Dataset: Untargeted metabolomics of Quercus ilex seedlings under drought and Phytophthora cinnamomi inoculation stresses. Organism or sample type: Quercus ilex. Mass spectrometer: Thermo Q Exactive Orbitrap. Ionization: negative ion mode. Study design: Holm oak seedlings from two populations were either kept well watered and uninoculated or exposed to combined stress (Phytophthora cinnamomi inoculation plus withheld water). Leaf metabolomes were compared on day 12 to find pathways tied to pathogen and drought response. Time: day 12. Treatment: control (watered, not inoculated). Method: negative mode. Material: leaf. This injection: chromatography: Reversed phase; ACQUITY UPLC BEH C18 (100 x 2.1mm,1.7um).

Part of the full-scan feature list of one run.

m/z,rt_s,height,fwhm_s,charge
305.9092,25,1.7e6,2,-
146.9611,25,1.6e6,3,-
145.9416,25,1.3e6,3,-
319.8891,25,9.3e5,2,-
189.9314,26,2.9e6,3,-
312.9512,26,1.1e6,3,-
152.9784,26,7.6e6,1,-
424.9078,26,6.8e6,1,-
408.9334,26,6.2e6,1,-
356.9228,26,5.6e6,1,-
162.9828,26,3.5e6,2,-
470.9034,26,3.3e6,1,1
454.9265,26,2.7e6,1,-
100.9335,26,2.1e6,1,-
132.9233,26,2.1e6,1,-
134.9878,26,1.9e6,2,-
246.9658,26,1.7e6,1,-
476.9206,26,1.4e6,2,-
115.9206,26,1.2e6,1,-
606.8774,26,1.1e6,2,-
136.9834,26,9.3e5,2,-
371.8990,26,8.8e5,2,-
228.9634,26,6.6e6,1,-
227.9662,26,6.0e6,1,1
446.9021,26,4.4e6,1,1
492.8954,26,3.1e6,1,-
176.9620,26,3.1e6,2,-
210.9921,26,2.4e6,1,-
576.8575,26,2.2e6,1,-
430.9278,26,2.0e6,1,-
514.8890,26,1.9e6,1,-
560.8831,26,1.7e6,1,-
592.8321,26,1.6e6,1,-
258.9171,26,1.3e6,1,-
198.9363,26,1.0e6,2,-
257.9189,26,9.3e5,1,-
326.9009,27,4.5e6,1,1
462.8763,27,4.3e6,1,-
410.8628,27,2.6e6,1,-
530.8633,27,2.5e6,1,-
204.9568,27,2.4e6,2,-
546.8376,27,2.1e6,1,-
432.8567,27,8.1e6,1,-
316.9475,27,7.7e6,1,1
500.8444,27,7.0e6,1,-
400.9088,27,6.8e6,1,1
484.8704,27,6.4e6,1,1
296.8819,27,4.7e6,1,-
516.8178,27,4.4e6,1,-
568.8314,27,4.3e6,1,-
584.8054,27,3.8e6,1,-
468.8963,27,3.4e6,1,-
448.8308,27,3.4e6,1,-
552.8577,27,3.2e6,1,-
652.7929,27,3.0e6,1,-
636.8190,27,2.7e6,1,-
384.9350,27,2.1e6,1,-
720.7802,27,2.0e6,1,-
366.8670,27,1.9e6,1,-
380.8432,27,1.8e6,1,-
600.7793,27,1.8e6,1,-
668.7669,27,1.8e6,1,-
620.8451,27,1.7e6,1,-
434.8548,27,1.6e6,1,-
736.7542,27,1.6e6,1,-
704.8063,27,1.6e6,1,-
502.8427,27,1.5e6,1,-
532.7918,27,1.5e6,1,-
418.8808,27,1.4e6,1,-
536.8836,27,1.4e6,1,-
518.8161,27,1.3e6,1,-
788.7675,27,1.1e6,1,-
450.8288,27,1.1e6,1,-
298.8799,27,8.7e5,1,-
452.9226,27,8.7e5,1,-
194.1032,27,3.9e6,1,-
212.9208,27,3.1e6,2,-
232.9871,27,1.6e6,2,-
164.9990,27,1.4e6,2,-
173.1041,27,1.4e6,2,-
89.0242,28,4.8e6,1,-
232.9442,28,1.9e6,1,-
270.8907,28,1.8e6,1,-
270.9001,28,1.7e6,1,-
455.1027,28,1.4e6,5,-
178.9576,28,1.1e6,1,-
254.9262,28,9.9e5,1,-
284.0985,28,5.7e6,2,-
118.9306,28,3.8e6,1,-
325.1248,28,3.7e6,1,-
104.9537,28,3.6e6,1,-
172.9577,28,2.0e6,1,-
220.0821,28,1.0e6,2,-
154.9280,28,6.8e6,1,-
305.0640,28,6.5e6,1,-
92.9279,28,6.1e6,1,-
116.9284,28,4.9e6,2,-
170.9018,28,2.6e6,1,-
156.9252,28,2.2e6,1,-
346.8780,28,1.7e6,1,-
102.0559,28,1.2e6,1,-
133.0334,28,1.2e6,1,-
217.0185,29,5.4e6,2,-
160.8419,29,4.3e6,2,-
199.8046,29,4.1e6,2,-
128.0352,29,3.6e6,1,-
216.5348,29,3.3e6,2,-
213.5459,29,3.2e6,2,-
259.0217,29,2.9e6,2,-
243.0176,29,2.7e6,2,-
472.1662,29,2.4e6,1,-
247.0587,29,2.3e6,1,-
337.0537,29,2.1e6,1,-
233.0433,29,1.1e6,1,-
307.0431,29,8.2e6,2,-
197.8076,29,8.0e6,2,-
317.0544,29,8.0e6,2,1
195.8107,29,7.0e6,2,-
283.0489,29,4.4e6,2,-
78.9589,29,3.8e6,2,-
491.1614,29,3.7e6,1,-
351.1100,29,3.6e6,1,-
261.0376,29,3.6e6,2,-
162.8388,29,3.3e6,2,-
103.0036,29,2.7e6,2,-
253.0563,29,2.5e6,2,-
243.0274,29,2.3e6,1,-
273.0381,29,2.2e6,1,-
326.1084,29,1.7e6,2,-
95.0137,29,1.7e6,4,-
497.0442,29,1.5e6,1,-
373.0984,29,1.5e6,2,-
132.9461,29,1.2e6,1,-
213.0168,29,7.4e6,2,-
151.0610,29,5.5e6,3,-
226.0566,29,5.4e6,2,-
271.0491,29,5.1e6,1,-
263.0170,29,4.8e6,2,-
375.1139,29,4.7e6,2,-
507.1559,29,4.4e6,1,1
218.0668,29,4.1e6,2,-
235.0455,29,4.1e6,3,-
308.0984,29,3.5e6,1,-
471.1350,29,3.3e6,2,-
397.1149,29,2.9e6,2,-
359.1192,29,2.8e6,2,-
164.0412,29,2.6e6,2,-
179.0194,29,2.6e6,4,-
251.0406,29,2.5e6,3,-
488.1620,29,2.4e6,1,-
325.1137,29,2.1e6,3,-
278.9811,29,2.1e6,1,-
262.9859,29,1.9e6,1,-
170.9968,29,1.7e6,1,-
294.0829,29,1.4e6,2,-
331.0794,29,1.4e6,2,-
185.0221,29,1.3e6,1,-
255.0720,29,1.3e6,6,-
577.1612,29,1.3e6,2,-
190.0721,29,1.2e6,2,-
549.1663,29,1.0e6,2,-
176.0564,29,1.0e6,1,-
447.1352,29,8.1e6,1,-
347.0747,29,6.0e6,1,-
395.0995,29,6.0e6,1,-
138.9705,29,4.4e6,2,-
307.0336,29,4.3e6,2,-
99.0086,29,3.7e6,7,-
409.0776,29,3.7e6,2,-
197.0662,29,3.6e6,2,-
579.1773,29,3.6e6,1,-
118.9984,29,3.0e6,5,-
94.9807,29,2.7e6,1,-
183.0060,29,2.6e6,3,-
283.0667,29,2.2e6,2,-
189.0403,29,2.2e6,5,-
281.0510,29,2.2e6,3,-
158.0456,29,2.0e6,1,-
73.0293,29,1.8e6,5,-
563.1814,29,1.7e6,2,-
601.1362,29,1.5e6,2,-
521.1719,29,1.5e6,3,-
98.9642,29,1.5e6,6,-
234.0618,29,1.5e6,1,-
97.9593,29,1.4e6,5,-
155.0115,29,1.4e6,2,-
79.9572,29,1.2e6,5,-
210.5061,29,1.1e6,5,-
519.1565,29,8.6e5,1,-
593.1929,30,8.0e6,1,-
85.0292,30,6.2e6,2,-
360.0336,30,5.0e6,1,-
505.1773,30,4.7e6,2,-
334.0823,30,4.3e6,2,-
287.0438,30,3.9e6,1,-
335.0286,30,3.2e6,1,-
475.1663,30,2.8e6,2,-
431.1401,30,2.7e6,1,-
411.0804,30,2.6e6,2,-
196.9760,30,2.6e6,3,-
505.1406,30,2.6e6,1,-
140.9861,30,2.5e6,1,-
409.0647,30,1.9e6,2,-
285.0648,30,1.9e6,1,-
309.0460,30,1.2e6,3,-
207.6432,30,1.2e6,5,-
249.0245,30,1.1e6,2,-
171.0295,30,8.8e5,5,-
192.3112,30,8.1e6,2,-
189.8128,30,8.1e6,2,-
227.0324,30,6.5e6,3,-
95.7816,30,5.1e6,2,-
454.1202,30,4.5e6,2,1
503.1615,30,4.5e6,2,-
379.5962,30,4.3e6,2,-
386.6917,30,4.2e6,2,-
436.0301,30,3.7e6,2,-
451.0747,30,2.6e6,2,-
221.0664,30,2.6e6,4,-
97.7780,30,1.6e6,2,-
387.4713,30,1.5e6,2,-
421.0774,30,1.5e6,2,-
413.1294,30,1.4e6,2,-
427.1090,30,1.0e6,2,-
287.0523,30,1.0e6,2,-
115.0033,30,7.7e6,1,-
110.9756,30,7.0e6,2,-
336.0931,30,6.9e6,2,-
545.1715,30,5.9e6,2,1
277.0142,30,4.2e6,2,-
84.9510,30,4.0e6,2,-
144.0299,30,4.0e6,4,-
415.1091,30,3.0e6,2,-
399.1140,30,2.2e6,3,-
229.0295,30,1.8e6,2,-
501.1458,30,1.6e6,1,-
606.1963,30,1.3e6,2,-
369.0665,30,1.2e6,1,-
270.9821,30,1.1e6,2,-
303.0386,30,1.1e6,1,-
136.9911,30,1.1e6,4,-
210.5029,30,9.9e5,3,-
187.0357,31,5.3e6,2,-
405.0839,31,4.8e6,2,-
489.1821,31,4.8e6,2,-
408.1186,31,3.7e6,2,-
353.0725,31,3.5e6,3,-
159.0296,31,3.3e6,8,-
295.0667,31,3.2e6,3,-
263.0407,31,3.0e6,2,-
177.0041,31,2.7e6,2,-
304.0718,31,2.6e6,2,-
233.0302,31,2.3e6,2,-
311.0979,31,2.2e6,2,-
407.0629,31,2.1e6,2,-
337.0416,31,1.9e6,3,-
303.0119,31,1.8e6,4,-
166.0178,31,1.7e6,2,-
393.0830,31,1.5e6,3,-
579.0290,31,1.4e6,4,-
190.0355,31,1.4e6,2,-
479.0464,31,1.4e6,2,-
195.0327,31,1.3e6,2,-
404.0875,31,1.3e6,2,-
496.1414,31,1.3e6,2,-
499.1304,31,1.2e6,2,-
249.0611,31,1.2e6,3,-
127.0399,31,1.1e6,4,-
177.9273,31,8.7e5,3,-
341.1083,31,7.5e6,4,-
181.0717,31,7.2e6,6,-
193.0712,31,7.2e6,2,1
75.0086,31,6.4e6,4,-
513.1451,31,5.5e6,4,1
209.0125,31,4.5e6,2,-
211.0818,31,4.3e6,3,-
175.0245,31,3.9e6,4,-
192.3147,31,3.8e6,2,-
281.0874,31,3.5e6,3,-
161.0089,31,3.3e6,3,-
473.1506,31,3.1e6,2,-
303.0024,31,2.9e6,4,-
246.0073,31,2.1e6,2,-
275.0577,31,2.0e6,2,-
395.0860,31,1.8e6,2,-
265.0561,31,1.8e6,4,-
633.0723,31,1.5e6,4,-
686.0642,31,1.5e6,3,2
245.0295,31,1.4e6,2,-
523.1294,31,1.4e6,2,-
422.0981,31,1.3e6,2,-
319.0836,31,1.2e6,2,-
425.0947,31,1.0e6,2,-
319.0476,31,9.8e5,2,-
355.0304,31,4.5e6,2,-
348.0980,31,4.4e6,2,-
174.0405,31,3.9e6,2,-
202.0355,31,3.9e6,2,-
259.0568,31,2.8e6,2,-
331.0666,31,2.5e6,2,-
351.0737,31,2.2e6,2,-
134.0471,31,2.2e6,3,-
141.0192,31,2.2e6,8,-
139.0035,31,1.9e6,10,-
145.0140,31,1.6e6,5,-
168.0663,31,1.5e6,2,-
343.1240,31,1.3e6,4,-
643.1712,31,1.3e6,3,-
109.0293,31,1.1e6,8,-
429.0335,31,1.0e6,3,-
563.1611,31,9.9e5,2,-
187.0248,31,9.8e5,3,-
208.0176,31,8.5e5,1,-
232.0457,32,3.0e6,2,-
343.0662,32,2.9e6,2,-
189.0037,32,2.8e6,3,-
783.0671,32,2.3e6,2,1
192.3076,32,2.0e6,4,-
189.8162,32,1.9e6,4,-
136.8915,32,9.4e5,6,-
363.0735,32,8.6e5,6,-
170.9932,32,4.8e6,3,-
127.0035,32,3.1e6,5,-
321.0129,32,2.8e6,3,-
645.1874,32,2.5e6,3,1
441.0329,32,2.1e6,3,-
320.0664,32,2.1e6,3,-
72.9929,32,2.0e6,4,-
304.9816,32,1.9e6,4,-
602.0617,32,1.5e6,2,-
132.2907,32,1.5e6,2,-
154.9985,32,1.4e6,5,-
379.0547,32,1.2e6,4,-
181.0173,32,1.1e6,4,-
247.0266,32,1.0e6,4,-
329.1081,32,8.6e5,2,-
204.0508,32,8.5e5,4,-
294.0522,32,8.3e5,3,-
647.2034,32,7.6e6,3,1
117.0192,32,2.8e6,7,-
133.7436,32,1.4e6,2,-
191.0921,32,1.1e6,5,-
191.4244,32,1.0e6,2,-
98.9558,33,8.0e6,6,-
87.0085,33,7.7e6,3,-
277.0325,33,5.6e6,8,-
219.0144,33,1.6e6,9,-
188.0561,33,1.2e6,3,-
278.9809,33,1.2e6,2,-
419.0483,33,3.4e6,4,1
125.0242,33,3.2e6,15,-
134.8945,33,3.0e6,6,-
303.0831,33,1.5e6,2,-
112.9811,33,1.5e6,3,-
403.0330,33,1.5e6,3,-
91.0035,33,6.8e6,3,-
448.0309,33,6.4e6,3,1
405.1008,33,4.6e6,3,1
349.0440,33,1.7e6,3,-
435.1249,33,1.2e6,3,-
160.0614,33,1.1e6,3,-
443.1400,33,3.8e6,3,1
311.0050,33,3.7e6,4,1
100.9334,33,2.9e6,5,-
327.0354,33,2.8e6,3,-
745.1737,33,1.7e6,3,-
132.2926,33,1.3e6,3,-
133.7417,33,1.2e6,3,-
192.2757,33,9.5e5,4,-
274.0250,34,3.9e6,10,-
228.9806,34,1.5e6,6,-
88.9879,34,9.8e5,7,-
290.0562,34,9.4e5,9,-
288.9870,34,7.1e6,3,1
194.9366,34,4.2e6,5,-
216.0509,34,1.0e6,3,-
230.9908,34,5.3e6,8,-
347.0590,34,4.0e6,4,1
78.9589,34,3.8e6,3,-
232.9391,34,2.7e6,8,-
435.9941,34,2.3e6,3,-
216.9090,34,1.8e6,4,-
333.0267,34,1.7e6,5,-
405.0644,34,1.4e6,3,-
184.9545,34,8.3e5,3,-
196.8946,35,4.2e6,4,-
194.9271,35,2.2e6,4,-
112.9814,35,2.0e6,3,-
310.9686,35,1.9e6,4,-
216.9185,35,1.1e6,6,-
113.9887,35,5.7e6,4,-
389.9891,35,4.2e6,4,1
377.9887,35,1.6e6,8,-
447.9948,35,1.4e6,3,-
290.9450,35,9.7e5,4,-
314.8955,35,8.4e5,4,-
133.0098,35,2.3e6,2,-
259.0432,35,2.3e6,4,-
112.9815,35,1.8e6,3,-
311.0146,35,1.7e6,4,-
